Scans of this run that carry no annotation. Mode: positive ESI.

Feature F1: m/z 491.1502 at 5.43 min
strong (>30%): 149.0571 184.0760 334.0953 371.0753 488.3321 489.3376
medium (5-30%): 105.0365 337.1024 389.0887 475.1002

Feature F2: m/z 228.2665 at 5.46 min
strong (>30%): 228.2681
medium (5-30%): 99.0734 153.0857 163.1079 167.1428 168.1517 173.1307 191.1624 195.1354 213.1901

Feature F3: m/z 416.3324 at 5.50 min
strong (>30%): 416.3365
medium (5-30%): 85.0292 103.0714 139.0789 227.1251 237.2310 301.1353 312.2814 399.2299 414.1638

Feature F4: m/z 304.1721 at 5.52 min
strong (>30%): 113.0598
medium (5-30%): 114.0628 115.0652 123.1226 133.0993 184.0491 202.1112 229.1601 274.1296 285.2612

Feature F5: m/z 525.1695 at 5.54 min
strong (>30%): 525.1700
medium (5-30%): 83.0499 109.0304 157.1189 167.1125 175.1331 191.0247 233.1760 484.4400 505.3417

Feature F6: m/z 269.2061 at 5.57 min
strong (>30%): 269.2081
medium (5-30%): 121.1043 125.0567 155.0928 181.1960 193.1249 225.0661 233.1746 251.1237 251.2000

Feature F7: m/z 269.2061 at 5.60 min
strong (>30%): 269.2075
medium (5-30%): 93.0717 98.0668 109.0656 131.0210 140.0690 167.1432 173.1330 176.0644 195.2005

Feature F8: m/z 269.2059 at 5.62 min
strong (>30%): 269.2070
medium (5-30%): 95.0844 109.0968 129.0364 135.1008 165.1283 223.1283 235.1096 251.1841 258.1466

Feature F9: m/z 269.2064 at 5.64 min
strong (>30%): 269.2072
medium (5-30%): 95.0845 99.0833 115.0736 115.9576 149.1322 159.1141 225.1888
weak (<5%): 111.0820 200.0693

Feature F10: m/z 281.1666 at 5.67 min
strong (>30%): 174.0903 281.1701
medium (5-30%): 154.0755 167.1128 175.1466 183.0967 187.0467 203.1094 207.1679 249.1031

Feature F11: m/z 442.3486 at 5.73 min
strong (>30%): 442.3519
medium (5-30%): 133.0833 145.0515 177.1077 204.1203 423.3297 424.3268 440.3504
weak (<5%): 85.0285 425.3340

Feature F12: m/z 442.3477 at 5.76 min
strong (>30%): 442.3505
medium (5-30%): 95.0709 133.0906 145.0490 177.1417 187.1117 225.1200 243.1875 283.1755 423.3259

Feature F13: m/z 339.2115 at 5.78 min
strong (>30%): 337.0988 339.2122
medium (5-30%): 95.0922 109.0657 163.1129 203.1740 223.1938 237.2244 249.2244 337.2210

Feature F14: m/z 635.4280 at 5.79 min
strong (>30%): 313.2277 635.4332
medium (5-30%): 116.0776 123.1201 205.0746 223.1492 235.1310 339.2300 392.2000 429.2448

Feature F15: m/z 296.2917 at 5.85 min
strong (>30%): 296.2908
medium (5-30%): 99.0715 111.0800 115.0225 141.1284 172.0608 193.0284 237.2340 279.1591 294.3213

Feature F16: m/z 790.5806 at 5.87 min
strong (>30%): 117.0902 175.1341 790.5905
medium (5-30%): 115.1101 203.1346 233.1739 291.2167 292.2228 531.3190 773.5764

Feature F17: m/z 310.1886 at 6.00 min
strong (>30%): 310.1894
medium (5-30%): 117.0862 169.1940 203.1100 232.1330 232.1603 233.1232 268.2297 281.1641 302.1934

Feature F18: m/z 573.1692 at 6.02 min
strong (>30%): 573.1723
medium (5-30%): 89.0585 182.1170 189.1085 202.9614 231.0723 259.1527 274.2053 331.2153 363.0232

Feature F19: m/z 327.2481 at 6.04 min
strong (>30%): 327.2498
medium (5-30%): 83.0500 102.9724 105.0684 135.0825 161.1049 280.3052 281.3112 289.1612 310.3094

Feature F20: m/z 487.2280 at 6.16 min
strong (>30%): 487.2309
medium (5-30%): 89.0528 115.1206 133.0533 133.0854 367.2793 407.3373 408.3351 409.2861 435.5188

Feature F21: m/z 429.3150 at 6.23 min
strong (>30%): 427.3589 429.3193
medium (5-30%): 85.0236 119.0861 121.1048 247.1766 273.1616 381.2711 395.1412 427.3137

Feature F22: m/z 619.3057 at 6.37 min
strong (>30%): 619.3096
medium (5-30%): 177.1092 499.3583 500.3629 539.4155 540.4199
weak (<5%): 221.1376 265.1049 539.3490 617.4281

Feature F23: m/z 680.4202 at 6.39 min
strong (>30%): 177.1108 583.4416 600.4653
medium (5-30%): 133.0849 221.1385 257.2453 283.1716 601.4704 605.4183 678.4784

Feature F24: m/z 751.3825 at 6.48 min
strong (>30%): 751.3900
medium (5-30%): 631.4387 632.4387 649.4513 650.4521 651.4555 671.4971
weak (<5%): 652.4638 672.5039 749.4988

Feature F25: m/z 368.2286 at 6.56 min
strong (>30%): 177.1095 324.3265 368.2323
medium (5-30%): 109.1031 113.1271 131.0735 191.0575 203.1114 319.3054 327.0753

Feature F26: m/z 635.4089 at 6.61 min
strong (>30%): 635.4135
medium (5-30%): 203.0605 303.1808 309.1393 309.1883 335.7245 371.0348 489.3088 553.3137 556.4452

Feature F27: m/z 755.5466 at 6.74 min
strong (>30%): 99.0816 157.1227 215.1644
medium (5-30%): 115.0757 117.0917 158.1271 175.1337 233.1755 273.2080 755.5513

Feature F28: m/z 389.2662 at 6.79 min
strong (>30%): 81.0321 99.0810 115.0760 117.0917 157.1219 175.1329 176.1345 233.1725
medium (5-30%): 215.1655 367.2643

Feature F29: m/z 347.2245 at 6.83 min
strong (>30%): 347.2246
medium (5-30%): 174.0937 203.1093 231.0884 232.1233 261.1607 289.1346 290.1805 307.1577 318.1994

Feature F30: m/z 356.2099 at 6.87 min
strong (>30%): 189.0043 205.0117 207.0141 209.0326 245.0479 252.0586 289.0918 307.1067 310.1412 356.2105

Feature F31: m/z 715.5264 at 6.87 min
strong (>30%): 115.1108 173.1534 231.1944 655.5005 656.4987
medium (5-30%): 117.0894 191.1593 249.2064 289.2367 407.2975

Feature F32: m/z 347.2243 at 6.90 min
strong (>30%): 155.0274 161.1378 171.0304 174.0912 177.1658 202.0998 203.1102 232.1422 307.1442 333.2914

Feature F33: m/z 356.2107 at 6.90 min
strong (>30%): 111.1198 116.1143 155.0558 174.0544 208.0257 249.0550 281.1676 290.1542 291.1592 356.2066

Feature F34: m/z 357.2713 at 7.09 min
strong (>30%): 117.1103 175.1610
medium (5-30%): 97.1161 115.0950 115.1303 173.1835 233.2135 234.2161 291.2637 291.3334

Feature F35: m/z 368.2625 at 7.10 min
strong (>30%): 81.0468 115.0971 115.1293 117.1107 118.1134 173.1832 175.1606 176.1655 233.2126 291.2666

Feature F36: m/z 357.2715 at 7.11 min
strong (>30%): 117.0969 175.1413
medium (5-30%): 115.0826 115.1175 118.1009 173.1624 233.1822 234.1869 251.1956 291.2294

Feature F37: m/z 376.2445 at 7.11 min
strong (>30%): 115.1263 174.1010 175.0970 194.1101 203.1231 232.1434 261.0475 261.1634 289.1466 347.1918

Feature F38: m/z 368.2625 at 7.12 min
strong (>30%): 117.0975 173.1623 233.1831
medium (5-30%): 99.0869 115.1171 135.1109 175.1395 176.1449 231.2080 234.1864

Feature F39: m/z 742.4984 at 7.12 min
strong (>30%): 385.2540 386.2510 738.5688 739.5718
medium (5-30%): 249.0755 383.7534 385.7575 386.7551 539.2975 597.3483

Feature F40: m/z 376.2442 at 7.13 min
strong (>30%): 203.1111 376.2478
medium (5-30%): 81.0311 177.1197 191.0485 231.0931 262.1573 289.1264 307.1476 347.7311

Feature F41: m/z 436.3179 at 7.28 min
strong (>30%): 99.0805 117.0908 157.1234 175.1333 233.1738 239.1479 291.2168 349.2564
medium (5-30%): 101.0972 115.0753

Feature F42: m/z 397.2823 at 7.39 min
strong (>30%): 115.1125 117.0918 173.1534 175.1310
medium (5-30%): 81.0317 115.0739 174.1576 176.1365 233.1754 291.2176

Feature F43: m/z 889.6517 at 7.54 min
strong (>30%): 115.1098 173.1522 231.1939 829.6183 830.6184
medium (5-30%): 174.1541 175.1300 233.1703 249.2050 289.2395

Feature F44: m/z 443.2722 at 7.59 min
strong (>30%): 115.1127 173.1536 193.0141 246.0636 247.0428 249.0596 251.0520 365.1409 423.1902 443.2737

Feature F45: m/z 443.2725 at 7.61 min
strong (>30%): 189.0050 309.1019 443.2757
medium (5-30%): 191.0186 209.0307 223.0564 249.0590 289.1024 307.1009 365.1512

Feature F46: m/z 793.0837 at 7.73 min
strong (>30%): 115.1116 117.0907 173.1534 175.1324 231.1954 233.1743
medium (5-30%): 101.0965 115.0750 291.2170 349.2588

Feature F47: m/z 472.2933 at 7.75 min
strong (>30%): 115.1108 247.0473 472.2982
medium (5-30%): 175.1353 209.0343 246.0531 261.1407 305.0735 307.0924 423.1903

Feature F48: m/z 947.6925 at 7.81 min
strong (>30%): 115.1104 173.1523 231.1944 887.6619
medium (5-30%): 117.0907 174.1551 175.1312 249.2061 289.2367 888.6628

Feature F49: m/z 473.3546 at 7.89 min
strong (>30%): 115.1115 117.0909 173.1530 175.1322 233.1734
medium (5-30%): 99.0809 115.0758 118.0935 176.1344 291.2132

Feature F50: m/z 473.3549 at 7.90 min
strong (>30%): 115.1114 117.0908 175.1322
medium (5-30%): 99.0799 101.0956 116.1156 118.0940 173.1528 233.1730 291.2163

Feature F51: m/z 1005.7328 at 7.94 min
strong (>30%): 115.1102 173.1523 231.1940 289.2359 945.7078 946.7068
medium (5-30%): 117.0906 174.1581 191.1626 347.2794

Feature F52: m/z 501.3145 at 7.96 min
strong (>30%): 115.1108 117.0900 173.1505 207.0114 209.0295 305.0891 309.1111 423.1985 501.3117
medium (5-30%): 174.1379

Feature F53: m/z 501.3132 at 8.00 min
strong (>30%): 115.1115 173.1537 249.0550 307.1063 501.3176
medium (5-30%): 173.0099 175.0643 192.9975 248.0498 251.0370

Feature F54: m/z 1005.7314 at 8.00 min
strong (>30%): 115.1112 173.1524 231.1956 249.2041 347.2792 945.6994 946.7121
medium (5-30%): 117.0899 173.1294 289.2389

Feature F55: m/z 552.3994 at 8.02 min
strong (>30%): 99.0804 115.0762 117.0904 157.1229 175.1319 215.1623 233.1735
medium (5-30%): 100.0861 118.0954 291.2133

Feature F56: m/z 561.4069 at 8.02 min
strong (>30%): 99.0807 117.0910 157.1218 175.1318 233.1738
medium (5-30%): 115.0755 118.0949 158.1250 215.1634 291.2151

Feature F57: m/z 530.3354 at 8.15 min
strong (>30%): 115.1150 204.0894 233.1751 249.0604 365.1438 521.2636 530.3361
medium (5-30%): 207.0170 349.2596 481.2374

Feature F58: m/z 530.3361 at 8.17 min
strong (>30%): 173.1559 175.1317 189.0081 191.0232 233.1692 305.0909 367.1465 530.3416
medium (5-30%): 249.0647 377.7170

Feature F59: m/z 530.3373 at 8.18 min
strong (>30%): 115.1130 117.0918 173.1542 233.1806 247.0461 249.0606 290.1445 530.3394
medium (5-30%): 175.1352 305.0857

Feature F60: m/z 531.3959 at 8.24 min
strong (>30%): 115.1120 117.0916 173.1535 175.1325 233.1733
medium (5-30%): 99.0825 116.1180 159.1354 234.1790 291.2148

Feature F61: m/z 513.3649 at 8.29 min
strong (>30%): 115.1111 117.0916 173.1533 175.1318 233.1720
medium (5-30%): 108.0864 115.0715 135.1040 146.1102 291.2155

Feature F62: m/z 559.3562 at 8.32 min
strong (>30%): 115.1109 117.0898 173.1575 175.1348 233.1743 249.0656 305.0892 365.1502 405.1803 559.3625

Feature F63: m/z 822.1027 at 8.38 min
strong (>30%): 115.1123 117.0914 173.1531 175.1333 231.1953 233.1736
medium (5-30%): 159.1376 291.2174 349.2541 465.3446

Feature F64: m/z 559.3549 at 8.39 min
strong (>30%): 115.1128 117.0918 173.1517 175.1342 233.1746 247.0459 559.3630
medium (5-30%): 174.1553 204.0921 291.2142

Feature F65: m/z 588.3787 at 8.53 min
strong (>30%): 115.1114 115.1271 173.1536 175.1332 204.0920 247.0448 249.0603 263.1270 289.0966 588.3855

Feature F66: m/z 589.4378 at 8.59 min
strong (>30%): 115.0755 115.1115 117.0914 173.1528 175.1323 233.1743
medium (5-30%): 159.1381 176.1352 231.1944 291.2169

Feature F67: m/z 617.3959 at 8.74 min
strong (>30%): 115.1104 117.0931 173.1539 174.1538 175.1339 176.1367 233.1730 291.2188
medium (5-30%): 118.0953 159.1422

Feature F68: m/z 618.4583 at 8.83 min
strong (>30%): 115.1113 117.0909 173.1538 175.1325 233.1734
medium (5-30%): 115.0771 118.0939 231.1953 291.2133 349.2574

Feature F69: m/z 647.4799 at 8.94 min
strong (>30%): 115.1122 117.0913 173.1535 175.1329 233.1745
medium (5-30%): 101.0962 115.0753 231.1949 291.2162 349.2590

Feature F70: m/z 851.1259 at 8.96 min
strong (>30%): 115.1126 117.0911 173.1515 175.1326 233.1763
medium (5-30%): 101.1175 215.1659 291.2178 347.2784 349.2616

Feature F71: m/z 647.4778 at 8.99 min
strong (>30%): 115.1123 117.0904 173.1530 175.1328 233.1744
medium (5-30%): 115.0749 118.0942 174.1545 231.1959 291.2178

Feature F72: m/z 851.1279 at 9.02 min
strong (>30%): 101.0970 115.0770 115.1110 117.0907 173.1516 231.1937 233.1725
medium (5-30%): 174.1542 175.1343 192.1619

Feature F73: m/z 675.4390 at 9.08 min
strong (>30%): 115.1129 117.0897 173.1525 175.1297 675.4448
medium (5-30%): 115.0739 231.1942 233.1718 247.0473 291.2235

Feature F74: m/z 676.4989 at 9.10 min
strong (>30%): 115.1115 117.0907 173.1526 175.1319 233.1734
medium (5-30%): 101.0958 115.0766 116.1154 176.1337 232.2007

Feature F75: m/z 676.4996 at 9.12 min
strong (>30%): 115.1120 117.0906 173.1534 175.1327 233.1745
medium (5-30%): 115.0744 174.1563 231.1953 291.2150 349.2568

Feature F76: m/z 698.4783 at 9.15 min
strong (>30%): 115.1103 173.1529 176.1332 696.0043 698.4837
medium (5-30%): 87.0458 157.1217 244.0670 272.1904 488.3530

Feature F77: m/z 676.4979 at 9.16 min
strong (>30%): 115.1120 117.0911 173.1537 175.1330 233.1734
medium (5-30%): 101.0965 115.0751 174.1550 231.1959 291.2160

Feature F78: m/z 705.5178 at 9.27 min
strong (>30%): 115.1127 117.0915 173.1540 175.1321 231.1976 233.1740 291.2177
medium (5-30%): 101.0960 174.1587 349.2519

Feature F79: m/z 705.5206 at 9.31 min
strong (>30%): 115.1112 117.0907 173.1536 175.1327 233.1743
medium (5-30%): 101.0968 115.0767 174.1578 291.2157 349.2564

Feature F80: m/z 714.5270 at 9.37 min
strong (>30%): 115.1115 117.0909 173.1533 175.1321 231.1949
medium (5-30%): 101.0962 174.1574 233.1740 291.2167 349.2577

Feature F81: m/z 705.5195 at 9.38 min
strong (>30%): 115.1117 117.0906 173.1531 175.1326 233.1740
medium (5-30%): 101.0946 115.0745 174.1554 231.1938 291.2160

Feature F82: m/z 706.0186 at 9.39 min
strong (>30%): 115.1112 117.0905 173.1530 175.1324 233.1740
medium (5-30%): 115.0759 116.1130 231.1944 291.2167 349.2573

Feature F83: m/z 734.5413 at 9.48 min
strong (>30%): 115.1117 117.0911 173.1532 175.1320 231.1942 233.1722
medium (5-30%): 157.1222 174.1588 232.1940 291.2181

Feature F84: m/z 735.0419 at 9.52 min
strong (>30%): 115.1122 117.0912 173.1539 175.1313 233.1731 291.2127
medium (5-30%): 101.0968 116.1150 232.2023 233.2109

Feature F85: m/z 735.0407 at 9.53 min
strong (>30%): 101.0951 115.0743 115.1119 117.0915 173.1523 174.1559 175.1319 231.1875 233.1733 291.2144

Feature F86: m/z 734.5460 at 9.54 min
strong (>30%): 115.1111 117.0913 173.1515 175.1317 233.1732 291.2131
medium (5-30%): 101.0965 116.1117 135.1017 231.1938

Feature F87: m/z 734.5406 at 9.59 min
strong (>30%): 115.1113 117.0926 173.1542 175.1317 233.1729
medium (5-30%): 99.0807 101.0958 115.0762 231.1906 350.2680

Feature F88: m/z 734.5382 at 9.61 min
strong (>30%): 115.1112 117.0899 173.1526 175.1318 233.1729 291.2132 349.2544
medium (5-30%): 174.1574 176.1353 231.1937

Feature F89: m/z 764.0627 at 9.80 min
strong (>30%): 101.0958 115.1122 117.0897 173.1527 175.1329 231.1966 233.1719 291.2136
medium (5-30%): 174.1591 349.2510

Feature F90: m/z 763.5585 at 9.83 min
strong (>30%): 115.1120 117.0910 173.1510 175.1328 233.1745
medium (5-30%): 115.0752 116.1131 174.1572 231.1971 289.2283

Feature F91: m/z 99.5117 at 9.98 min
strong (>30%): 79.0182 79.9966 84.9441 88.0014 96.9929 98.0095

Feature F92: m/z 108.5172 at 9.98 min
strong (>30%): 79.9984 84.8982 86.9398 88.0070 89.9512 90.9478 92.0026 98.0115 100.0157

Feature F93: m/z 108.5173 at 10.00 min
strong (>30%): 79.0183 86.0065 87.0029 88.0014 88.0257 98.0119 98.9621 100.0138 106.0131
medium (5-30%): 97.9898

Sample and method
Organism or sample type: Homo sapiens
Acquired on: maXis
This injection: clinical group: healthy; material: skin swab, armpit; method: reverse phase C18, positive ESI, Maxis Impact II; time: Week 3
Project: Lululemon clothes study
MassIVE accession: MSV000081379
